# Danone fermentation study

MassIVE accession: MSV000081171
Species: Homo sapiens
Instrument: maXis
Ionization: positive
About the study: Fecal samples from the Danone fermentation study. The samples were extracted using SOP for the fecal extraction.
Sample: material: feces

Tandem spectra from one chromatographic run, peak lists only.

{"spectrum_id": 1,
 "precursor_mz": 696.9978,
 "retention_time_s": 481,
 "data": [[117.090,608],[118.096,117],[157.101,106],[175.133,194],[176.141,99],[184.098,95],[186.122,467],[204.937,110],[215.146,332],[233.178,406],[268.795,95],[271.921,99],[273.193,201],[273.695,166],[274.210,110],[337.105,177],[368.280,141],[476.337,117],[476.839,99],[533.705,117],[541.418,99],[559.521,152],[661.440,131],[679.456,166],[690.005,110],[693.360,110],[693.470,208],[697.000,1000]]}

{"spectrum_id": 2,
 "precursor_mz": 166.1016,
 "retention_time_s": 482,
 "data": [[83.060,50],[84.046,88],[124.055,77],[124.088,852],[125.074,71],[166.099,1000]]}

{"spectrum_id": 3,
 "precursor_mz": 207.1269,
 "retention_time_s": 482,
 "data": [[83.061,162],[124.089,95],[125.074,75],[148.087,121],[150.069,36],[164.115,36],[165.061,24],[165.114,653],[166.098,131],[207.125,1000]]}

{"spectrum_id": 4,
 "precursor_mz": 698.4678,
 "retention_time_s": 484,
 "data": [[87.047,77],[101.094,90],[117.093,160],[121.024,83],[166.071,112],[176.141,77],[215.150,167],[241.147,106],[268.972,119],[273.185,93],[311.296,70],[337.106,240],[338.091,99],[349.250,106],[384.324,157],[388.232,83],[389.250,99],[401.347,70],[448.289,74],[604.601,99],[617.401,128],[650.952,109],[679.461,93],[688.475,93],[695.977,138],[696.465,128],[696.535,93],[698.471,1000]]}

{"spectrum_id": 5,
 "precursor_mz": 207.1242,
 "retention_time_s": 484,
 "data": [[83.062,186],[84.039,34],[117.960,34],[121.063,44],[124.082,85],[148.088,239],[149.074,42],[149.173,38],[150.069,108],[165.114,996],[166.099,239],[167.100,68],[169.948,72],[207.122,1000]]}

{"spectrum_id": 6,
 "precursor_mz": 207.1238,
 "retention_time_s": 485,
 "data": [[83.062,74],[124.090,215],[125.074,73],[126.066,22],[148.086,315],[149.090,92],[163.130,36],[165.115,535],[166.094,92],[166.119,54],[178.162,36],[190.093,39],[207.125,1000]]}

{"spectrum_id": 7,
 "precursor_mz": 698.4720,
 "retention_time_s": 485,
 "data": [[81.023,119],[87.040,104],[115.075,219],[117.056,108],[117.069,93],[155.107,112],[173.123,89],[175.138,119],[215.140,193],[237.002,100],[244.166,104],[250.856,97],[337.093,301],[338.092,97],[360.257,126],[412.940,97],[440.120,93],[452.741,97],[507.388,108],[590.035,130],[616.682,100],[695.323,156],[695.579,112],[695.994,119],[696.565,104],[696.629,141],[696.884,104],[698.473,1000]]}

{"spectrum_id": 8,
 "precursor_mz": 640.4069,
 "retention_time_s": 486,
 "data": [[87.043,462],[141.127,63],[165.121,66],[184.881,53],[198.089,48],[232.089,50],[253.096,63],[262.884,55],[292.175,90],[309.297,46],[337.102,46],[363.240,59],[388.234,46],[409.323,48],[418.243,53],[429.290,59],[440.330,48],[526.971,46],[566.646,48],[622.815,50],[637.418,53],[637.535,158],[637.934,158],[638.124,70],[638.375,50],[638.421,162],[638.543,88],[640.410,1000]]}

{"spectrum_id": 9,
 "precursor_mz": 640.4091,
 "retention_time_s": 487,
 "data": [[81.030,44],[87.043,271],[105.032,25],[145.085,27],[197.114,25],[200.117,93],[203.130,24],[204.130,27],[226.117,24],[228.119,25],[233.053,25],[262.168,44],[267.166,27],[270.292,27],[354.141,25],[365.140,29],[459.276,25],[475.298,39],[566.483,25],[607.412,27],[618.599,30],[637.544,49],[637.934,341],[638.384,56],[638.433,305],[638.605,27],[640.411,1000]]}

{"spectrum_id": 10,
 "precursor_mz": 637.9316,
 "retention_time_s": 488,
 "data": [[81.033,113],[87.044,1000],[88.046,146],[157.121,129],[201.129,142],[203.125,116],[229.151,129],[255.136,103],[261.167,212],[283.265,182],[284.895,103],[287.183,136],[291.219,109],[311.295,89],[319.211,139],[337.100,113],[338.121,116],[488.368,96],[503.505,89],[558.148,182],[617.908,176],[635.777,109],[635.942,93],[637.935,907]]}

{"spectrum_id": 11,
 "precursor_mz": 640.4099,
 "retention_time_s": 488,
 "data": [[81.031,33],[87.044,196],[105.067,18],[157.142,20],[182.133,17],[200.123,123],[203.128,23],[204.130,23],[229.143,26],[258.142,19],[287.177,41],[308.299,22],[311.294,25],[337.102,24],[345.222,17],[418.250,22],[429.283,19],[533.324,27],[573.355,18],[634.779,17],[637.312,25],[637.536,48],[637.835,19],[637.933,343],[638.378,22],[638.430,234],[640.409,1000]]}

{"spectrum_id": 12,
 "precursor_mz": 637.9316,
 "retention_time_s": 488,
 "data": [[87.043,1000],[101.096,85],[145.088,93],[175.134,120],[189.130,59],[200.123,180],[203.136,258],[229.147,277],[233.171,61],[258.155,72],[261.173,85],[313.729,82],[319.201,61],[327.179,59],[365.150,59],[371.218,76],[430.290,57],[545.850,66],[617.490,68],[629.613,59],[631.393,61],[635.964,150],[637.927,744]]}

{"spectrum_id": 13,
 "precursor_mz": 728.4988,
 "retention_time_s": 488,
 "data": [[90.975,31],[99.081,49],[117.094,52],[135.099,43],[175.131,80],[184.984,35],[215.178,42],[233.187,37],[337.112,60],[380.278,43],[409.273,34],[442.791,45],[505.337,44],[572.452,36],[623.230,34],[648.678,37],[663.486,34],[685.386,39],[718.012,35],[721.509,30],[721.639,42],[724.603,101],[725.611,116],[725.821,33],[726.018,183],[726.522,110],[726.609,39],[728.501,1000]]}

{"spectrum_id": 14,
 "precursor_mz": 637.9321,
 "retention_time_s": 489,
 "data": [[81.028,215],[87.022,89],[87.044,845],[157.124,85],[175.132,79],[200.123,323],[229.143,203],[244.161,92],[258.162,92],[261.175,82],[313.117,120],[319.211,117],[341.184,155],[342.202,89],[345.222,184],[346.223,95],[359.205,127],[417.248,85],[430.272,79],[435.298,95],[531.312,108],[620.143,120],[627.934,89],[629.422,95],[633.079,89],[635.135,111],[635.912,133],[637.932,1000]]}

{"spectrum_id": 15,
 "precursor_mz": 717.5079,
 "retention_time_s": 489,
 "data": [[81.031,109],[101.097,134],[117.092,1000],[118.094,61],[140.066,63],[157.123,86],[175.133,349],[186.100,74],[186.123,385],[215.141,225],[233.089,63],[233.175,496],[244.166,422],[270.926,99],[271.291,67],[273.184,95],[291.216,63],[302.215,116],[306.290,69],[308.299,74],[328.748,63],[377.698,63],[389.252,76],[447.282,90],[476.860,103],[505.323,103],[579.248,67],[603.421,63]]}

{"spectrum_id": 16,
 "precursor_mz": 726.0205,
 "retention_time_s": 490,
 "data": [[81.031,288],[108.086,158],[117.091,864],[165.099,147],[175.131,418],[215.151,190],[233.177,397],[244.177,261],[252.878,141],[259.844,163],[280.897,158],[291.218,179],[293.201,185],[302.712,315],[311.221,223],[337.112,217],[389.207,141],[447.839,163],[476.340,212],[559.363,168],[701.200,147],[715.519,196],[717.524,212],[723.600,473],[724.045,141],[726.011,1000]]}

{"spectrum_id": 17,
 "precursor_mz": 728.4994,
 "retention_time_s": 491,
 "data": [[81.033,29],[87.046,31],[99.081,14],[117.092,60],[118.087,20],[175.133,27],[186.127,25],[198.123,16],[215.148,32],[233.176,51],[244.164,32],[273.194,19],[291.216,14],[313.205,15],[331.213,15],[389.250,15],[389.775,14],[505.345,14],[561.355,14],[603.417,14],[661.449,20],[717.516,18],[724.616,21],[724.823,20],[726.027,94],[726.163,15],[726.524,83],[728.498,1000]]}

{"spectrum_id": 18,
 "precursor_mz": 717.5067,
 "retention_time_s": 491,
 "data": [[81.031,180],[99.081,161],[115.075,151],[117.090,1000],[118.096,82],[157.077,71],[175.132,414],[186.124,450],[215.144,190],[233.173,184],[234.182,151],[244.167,222],[245.170,98],[299.732,121],[303.691,63],[324.371,71],[331.230,61],[331.729,67],[338.127,61],[361.253,67],[389.248,71],[412.283,84],[429.279,84],[440.151,96],[445.013,65],[465.254,69],[713.552,79],[715.575,71]]}

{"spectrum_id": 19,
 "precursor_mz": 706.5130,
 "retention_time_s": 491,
 "data": [[108.085,91],[115.076,74],[117.092,608],[175.132,659],[176.134,127],[177.097,74],[204.128,66],[204.152,184],[233.175,500],[234.181,74],[262.199,110],[266.875,76],[291.223,167],[311.228,81],[320.242,71],[337.107,135],[349.254,81],[365.133,1000],[366.108,78],[366.145,127],[367.144,91],[407.305,93],[425.315,71],[541.230,74],[640.950,86],[702.613,74],[703.629,331],[704.637,221]]}

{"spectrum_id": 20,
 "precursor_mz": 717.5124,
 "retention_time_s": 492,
 "data": [[81.031,190],[101.097,153],[115.076,135],[117.093,765],[121.028,104],[123.038,104],[152.821,193],[157.120,141],[175.133,642],[175.165,101],[186.123,330],[215.146,1000],[233.175,401],[244.170,419],[273.155,101],[291.213,187],[331.224,177],[337.106,95],[369.764,110],[371.243,113],[407.306,113],[418.284,128],[448.814,101],[503.319,144],[563.419,95],[621.444,113],[697.198,107],[715.507,107]]}

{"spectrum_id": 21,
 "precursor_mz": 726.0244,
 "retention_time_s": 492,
 "data": [[115.075,320],[117.091,1000],[118.094,453],[175.132,806],[213.147,238],[215.174,177],[233.175,801],[244.166,580],[255.156,193],[273.188,298],[275.098,182],[337.099,315],[349.257,188],[427.315,171],[561.353,193],[621.973,182],[661.480,188],[662.025,193],[718.533,188],[722.608,232],[723.594,221],[724.061,193]]}

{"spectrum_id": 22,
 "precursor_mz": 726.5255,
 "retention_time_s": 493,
 "data": [[108.085,97],[117.091,1000],[118.095,121],[135.099,153],[157.103,97],[166.129,94],[175.135,506],[184.893,91],[186.124,121],[213.115,88],[215.151,212],[244.168,200],[248.067,103],[286.843,91],[331.201,115],[338.118,91],[365.138,197],[371.236,97],[378.292,112],[554.867,100],[561.366,147],[563.370,91],[717.504,138],[718.505,126],[722.580,129],[723.550,179],[723.602,150],[723.656,91]]}

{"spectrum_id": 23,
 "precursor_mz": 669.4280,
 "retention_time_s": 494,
 "data": [[87.044,849],[99.079,188],[117.956,102],[126.025,80],[139.077,129],[177.114,126],[185.110,126],[186.122,83],[200.126,111],[203.127,151],[233.174,77],[242.878,77],[264.851,108],[295.167,86],[301.705,108],[316.207,83],[337.103,102],[338.105,120],[359.219,98],[387.763,129],[412.823,89],[611.097,114],[644.690,86],[666.904,126],[666.945,200],[667.101,83],[667.444,215],[669.429,1000]]}

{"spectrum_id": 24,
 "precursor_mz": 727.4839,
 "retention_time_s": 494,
 "data": [[115.074,484],[117.092,1000],[166.126,295],[189.073,230],[215.145,574],[233.240,246],[244.171,254],[273.189,262],[302.205,279],[319.182,312],[319.290,230],[331.215,328],[337.094,303],[337.118,500],[365.137,484],[386.763,279],[397.407,238],[447.286,328],[476.300,230],[476.359,254],[486.692,287],[622.408,262],[686.445,246],[688.484,262],[724.974,238],[725.148,270],[725.500,279],[727.489,951]]}

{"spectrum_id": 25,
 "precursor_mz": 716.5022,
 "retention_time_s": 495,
 "data": [[81.031,277],[87.045,183],[117.090,1000],[175.132,173],[185.115,114],[186.128,626],[197.114,104],[207.017,107],[215.143,395],[233.180,273],[244.166,249],[273.185,170],[302.211,166],[308.292,197],[320.231,104],[328.751,104],[331.233,100],[367.279,104],[372.230,128],[389.262,114],[429.273,149],[447.286,173],[505.333,121],[659.966,100],[669.441,104],[695.685,104],[698.178,114],[712.154,128]]}

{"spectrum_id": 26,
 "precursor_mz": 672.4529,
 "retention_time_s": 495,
 "data": [[87.045,151],[106.033,61],[117.048,59],[163.078,52],[175.050,54],[185.119,68],[203.129,52],[233.174,54],[267.166,52],[286.838,52],[287.175,90],[358.187,64],[405.196,52],[425.013,85],[490.150,52],[603.404,54],[612.780,66],[631.377,64],[646.924,61],[669.000,90],[669.427,1000],[669.623,87],[669.846,52],[669.932,934],[670.083,73],[670.434,460],[670.771,64],[670.929,144]]}

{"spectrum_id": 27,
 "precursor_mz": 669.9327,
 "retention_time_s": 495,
 "data": [[81.031,49],[87.045,290],[88.047,46],[101.096,29],[171.101,46],[200.123,32],[229.145,97],[242.055,29],[258.167,45],[280.278,34],[298.208,31],[306.903,32],[326.811,28],[337.101,33],[354.231,27],[399.262,29],[460.039,30],[475.284,41],[515.326,27],[542.634,32],[634.696,33],[640.920,28],[647.419,33],[658.956,29],[666.960,147],[667.461,210],[667.973,52],[669.935,1000]]}

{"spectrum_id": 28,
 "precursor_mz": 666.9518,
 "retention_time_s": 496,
 "data": [[81.029,96],[87.045,436],[101.097,68],[145.089,103],[157.126,96],[200.123,66],[203.132,90],[229.145,155],[233.181,61],[258.110,61],[284.809,74],[287.181,158],[311.299,79],[342.751,79],[350.237,72],[350.281,66],[365.134,90],[417.241,70],[486.710,66],[589.353,68],[623.322,63],[646.432,112],[646.917,125],[663.947,72],[664.476,138],[666.950,1000]]}

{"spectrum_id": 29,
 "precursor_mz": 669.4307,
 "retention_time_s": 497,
 "data": [[81.030,50],[87.045,137],[99.080,33],[117.092,14],[145.088,20],[157.120,12],[175.132,15],[200.120,52],[203.132,41],[229.144,43],[233.083,10],[258.160,18],[287.689,19],[419.673,10],[491.418,10],[556.170,11],[559.266,10],[571.402,10],[573.493,11],[646.426,11],[646.926,22],[647.426,17],[662.471,11],[666.955,229],[667.077,12],[667.457,232],[667.864,11],[669.431,1000]]}

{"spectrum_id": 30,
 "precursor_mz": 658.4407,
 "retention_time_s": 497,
 "data": [[77.046,54],[81.032,109],[87.044,1000],[115.075,61],[117.052,57],[163.104,93],[174.976,88],[175.134,113],[200.122,274],[203.097,57],[203.128,256],[218.092,75],[229.150,52],[233.168,79],[255.159,52],[258.166,61],[287.188,91],[305.213,73],[315.814,77],[319.221,59],[338.102,59],[359.210,54],[360.243,75],[430.296,59],[460.135,54],[515.328,93],[564.596,73],[637.649,54]]}

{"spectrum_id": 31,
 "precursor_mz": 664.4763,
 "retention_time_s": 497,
 "data": [[87.043,1000],[101.097,71],[117.092,159],[139.073,82],[140.959,82],[145.084,71],[175.127,93],[200.117,153],[203.135,252],[215.127,93],[258.160,82],[261.164,79],[287.048,82],[287.178,186],[287.689,101],[302.818,79],[313.732,104],[337.098,112],[351.755,71],[439.200,93],[452.736,93],[475.289,164],[495.263,74],[647.446,79],[650.219,79],[661.361,137],[661.440,137],[664.473,126]]}

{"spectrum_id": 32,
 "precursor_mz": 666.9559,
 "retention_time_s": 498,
 "data": [[87.044,1000],[115.085,52],[200.121,71],[203.116,46],[229.140,62],[230.147,71],[255.157,97],[284.707,84],[301.173,44],[342.197,71],[343.211,78],[345.732,51],[371.238,97],[383.240,49],[411.358,46],[417.241,43],[428.799,43],[449.269,49],[450.741,65],[554.380,43],[563.644,54],[641.417,52],[646.474,44],[646.932,108],[664.489,105],[664.982,98],[665.437,51],[666.955,854]]}

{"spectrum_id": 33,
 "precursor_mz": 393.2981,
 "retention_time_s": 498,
 "data": [[105.069,51],[113.132,119],[121.036,43],[122.020,76],[128.953,59],[149.023,1000],[150.028,208],[167.035,143],[175.096,84],[195.129,89],[233.134,62],[264.263,54],[271.166,51],[287.275,122],[331.190,73],[348.255,65],[391.324,54],[391.373,76],[393.296,946]]}

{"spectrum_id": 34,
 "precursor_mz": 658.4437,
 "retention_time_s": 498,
 "data": [[87.044,1000],[136.057,75],[157.122,77],[164.928,103],[175.138,226],[202.039,82],[203.127,396],[204.134,87],[213.134,82],[229.148,131],[233.176,219],[244.157,77],[258.159,59],[316.942,72],[319.212,113],[327.139,72],[338.221,75],[341.200,95],[345.221,67],[488.691,72],[534.364,59],[555.644,59],[579.584,59],[601.909,62],[618.025,64],[640.168,62],[655.374,72],[655.963,82]]}

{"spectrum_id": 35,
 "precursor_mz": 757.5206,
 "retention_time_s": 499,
 "data": [[117.092,54],[157.108,23],[186.111,18],[215.147,71],[233.168,38],[233.190,28],[271.201,22],[273.191,33],[292.216,22],[302.208,27],[331.216,24],[365.136,260],[366.137,73],[371.742,21],[414.272,18],[450.803,21],[467.298,19],[499.697,24],[502.264,19],[568.879,19],[666.468,21],[732.976,27],[754.575,28],[755.037,93],[755.450,18],[755.538,111],[755.601,29],[757.521,1000]]}

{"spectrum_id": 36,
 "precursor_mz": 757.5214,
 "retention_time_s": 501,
 "data": [[81.032,31],[89.060,11],[115.076,12],[117.090,85],[118.095,15],[184.079,16],[203.135,12],[215.148,18],[233.179,21],[244.168,16],[262.855,11],[275.093,11],[291.215,16],[302.203,14],[331.732,19],[337.107,16],[367.145,12],[474.335,12],[616.994,11],[619.759,12],[678.462,15],[707.911,11],[746.531,13],[753.991,13],[755.042,200],[755.544,114],[757.518,1000]]}

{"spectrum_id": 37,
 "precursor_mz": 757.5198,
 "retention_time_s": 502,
 "data": [[117.090,63],[118.094,24],[142.948,11],[175.134,34],[186.122,29],[233.172,31],[244.162,23],[273.188,16],[291.214,14],[302.212,13],[365.136,28],[387.245,15],[389.251,12],[429.270,14],[597.627,10],[735.476,10],[737.502,12],[746.527,25],[747.531,17],[754.009,18],[755.045,162],[755.545,167],[757.519,1000]]}

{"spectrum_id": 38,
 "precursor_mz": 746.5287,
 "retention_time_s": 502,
 "data": [[99.080,297],[101.095,141],[108.086,127],[117.091,1000],[175.132,784],[186.123,941],[187.125,196],[215.149,709],[233.143,180],[233.173,506],[234.186,190],[242.173,150],[244.167,412],[245.166,258],[271.211,216],[271.713,147],[273.187,529],[291.216,359],[302.706,118],[313.195,222],[349.258,209],[364.251,127],[414.275,167],[546.359,150],[554.386,160],[679.457,248],[744.499,245],[744.839,268]]}

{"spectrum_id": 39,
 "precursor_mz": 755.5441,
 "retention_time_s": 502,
 "data": [[101.093,115],[117.090,1000],[175.134,643],[176.123,123],[186.124,396],[215.154,300],[233.173,377],[244.165,281],[271.145,112],[302.674,142],[302.717,127],[331.214,131],[337.103,115],[365.137,366],[366.154,119],[389.256,115],[397.268,123],[419.995,115],[476.322,131],[488.322,135],[561.367,131],[587.370,158],[617.653,138],[679.440,173],[737.520,266],[752.560,200],[753.067,239],[755.544,762]]}

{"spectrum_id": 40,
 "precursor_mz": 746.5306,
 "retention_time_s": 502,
 "data": [[81.031,344],[87.046,131],[115.075,93],[117.092,1000],[157.104,154],[175.096,98],[175.133,748],[186.126,434],[215.146,506],[233.176,666],[244.165,404],[270.715,159],[273.189,154],[291.219,157],[302.210,311],[313.201,195],[349.263,149],[389.249,118],[407.301,121],[429.279,154],[447.304,93],[487.322,100],[506.327,93],[621.425,105],[701.480,139],[719.497,131],[744.501,103],[744.845,254]]}

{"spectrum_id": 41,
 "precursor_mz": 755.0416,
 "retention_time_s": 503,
 "data": [[81.029,136],[115.074,91],[117.089,213],[157.125,123],[175.132,443],[215.146,147],[233.173,128],[273.184,101],[330.210,91],[371.238,189],[389.250,104],[430.271,88],[487.324,205],[505.334,88],[505.353,128],[621.397,101],[670.481,112],[714.781,101],[737.499,139],[746.526,163],[747.024,120],[747.529,211],[752.515,96],[753.065,168],[755.039,1000]]}

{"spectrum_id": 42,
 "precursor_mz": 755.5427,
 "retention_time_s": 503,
 "data": [[117.092,903],[175.131,349],[233.174,462],[234.182,160],[244.162,202],[251.185,185],[272.225,193],[273.189,193],[302.215,235],[331.675,155],[337.106,155],[365.137,214],[389.255,256],[445.275,172],[447.293,176],[488.328,160],[506.353,210],[563.390,168],[650.954,181],[674.384,172],[679.459,206],[717.416,206],[747.048,176],[751.337,223],[753.524,189],[754.017,311],[755.537,1000]]}

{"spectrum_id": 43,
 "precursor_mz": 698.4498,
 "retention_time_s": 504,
 "data": [[81.030,47],[87.044,172],[99.083,27],[184.076,35],[200.120,121],[215.150,72],[216.167,27],[229.142,37],[243.108,26],[254.203,31],[258.169,71],[287.186,41],[311.206,31],[316.212,71],[337.107,29],[338.162,27],[365.136,34],[385.298,32],[445.247,24],[482.276,27],[600.292,31],[676.433,31],[694.504,27],[695.588,53],[695.974,417],[696.313,27],[696.473,181],[698.452,1000]]}

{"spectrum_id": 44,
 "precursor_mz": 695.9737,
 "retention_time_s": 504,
 "data": [[87.043,377],[88.047,119],[99.076,127],[101.095,107],[117.091,209],[142.947,111],[200.125,148],[203.127,369],[273.193,123],[282.287,102],[309.275,107],[313.736,123],[345.730,115],[350.852,143],[355.254,107],[359.170,115],[365.143,184],[372.245,123],[424.730,107],[432.001,102],[487.327,180],[648.557,107],[675.459,250],[685.336,180],[692.451,180],[692.542,156],[693.499,234],[695.969,1000]]}

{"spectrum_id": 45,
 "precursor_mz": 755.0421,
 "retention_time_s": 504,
 "data": [[101.097,96],[115.077,117],[117.090,315],[157.101,96],[175.138,104],[184.895,91],[185.020,85],[203.101,91],[233.177,85],[244.167,96],[273.185,184],[291.213,141],[291.774,83],[331.238,128],[340.225,85],[349.262,85],[448.292,152],[563.372,88],[669.453,85],[679.456,112],[680.471,93],[713.391,107],[747.517,104],[748.816,83],[752.769,80],[755.046,1000]]}

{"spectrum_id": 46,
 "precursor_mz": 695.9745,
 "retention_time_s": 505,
 "data": [[81.031,99],[87.045,892],[101.102,91],[200.119,106],[203.124,93],[208.912,86],[229.142,121],[233.181,83],[247.042,99],[258.167,91],[291.222,86],[316.201,139],[337.103,154],[345.221,88],[360.255,116],[576.743,106],[647.384,91],[653.463,111],[675.451,391],[692.426,149],[693.403,124],[693.501,263],[694.001,316],[695.975,1000]]}

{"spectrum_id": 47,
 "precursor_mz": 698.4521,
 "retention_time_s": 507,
 "data": [[81.032,21],[87.044,155],[157.124,14],[175.132,20],[198.115,19],[200.126,33],[203.128,18],[204.134,15],[229.142,15],[258.169,32],[287.182,17],[311.292,14],[337.103,26],[345.228,25],[457.291,17],[502.319,20],[591.372,24],[675.411,26],[675.442,23],[675.959,44],[676.457,36],[685.737,17],[695.568,23],[695.974,246],[696.384,22],[696.477,130],[696.879,17],[698.451,1000]]}

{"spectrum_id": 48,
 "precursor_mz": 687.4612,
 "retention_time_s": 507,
 "data": [[87.044,1000],[99.041,148],[117.090,162],[124.079,80],[131.039,85],[184.893,188],[200.119,160],[202.038,94],[225.046,105],[227.155,77],[229.145,311],[233.167,108],[258.163,199],[261.175,120],[287.176,111],[319.039,80],[319.200,117],[349.262,94],[374.711,77],[447.305,80],[513.362,85],[519.427,94],[521.336,74],[533.333,108],[591.367,83],[683.964,74],[685.434,117],[687.463,88]]}

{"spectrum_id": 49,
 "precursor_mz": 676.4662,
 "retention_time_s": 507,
 "data": [[75.108,80],[87.045,411],[97.065,50],[101.094,45],[117.088,90],[131.095,54],[133.085,71],[145.088,130],[157.123,38],[187.127,56],[189.136,45],[201.042,47],[203.124,45],[208.136,43],[274.214,45],[283.127,42],[305.726,62],[337.104,545],[338.106,130],[349.260,40],[365.137,1000],[366.138,194],[367.141,68],[409.764,47],[445.178,52],[485.359,40],[523.380,59],[624.391,47]]}

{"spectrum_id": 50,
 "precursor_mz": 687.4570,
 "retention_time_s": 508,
 "data": [[81.033,126],[87.045,1000],[115.071,68],[117.091,328],[117.142,68],[190.892,76],[200.121,346],[203.125,252],[215.154,108],[228.796,102],[229.146,289],[256.156,89],[262.711,113],[279.178,123],[284.819,100],[313.718,71],[316.713,84],[349.260,121],[378.273,115],[385.208,84],[385.280,87],[515.318,73],[584.617,71],[587.633,68],[589.360,76],[649.396,87],[683.665,68],[685.439,202]]}

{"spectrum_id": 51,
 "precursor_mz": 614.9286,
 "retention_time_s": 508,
 "data": [[87.043,519],[99.079,877],[136.984,321],[198.085,255],[223.181,368],[231.169,226],[235.162,425],[253.187,245],[254.134,274],[322.235,453],[365.098,245],[366.140,236],[389.240,226],[454.970,368],[497.307,245],[588.883,283],[604.508,321],[609.502,311],[611.397,812],[611.901,1000],[612.396,906],[612.461,264],[612.543,264],[612.908,594],[612.955,292],[613.324,349],[613.351,340],[614.920,679]]}
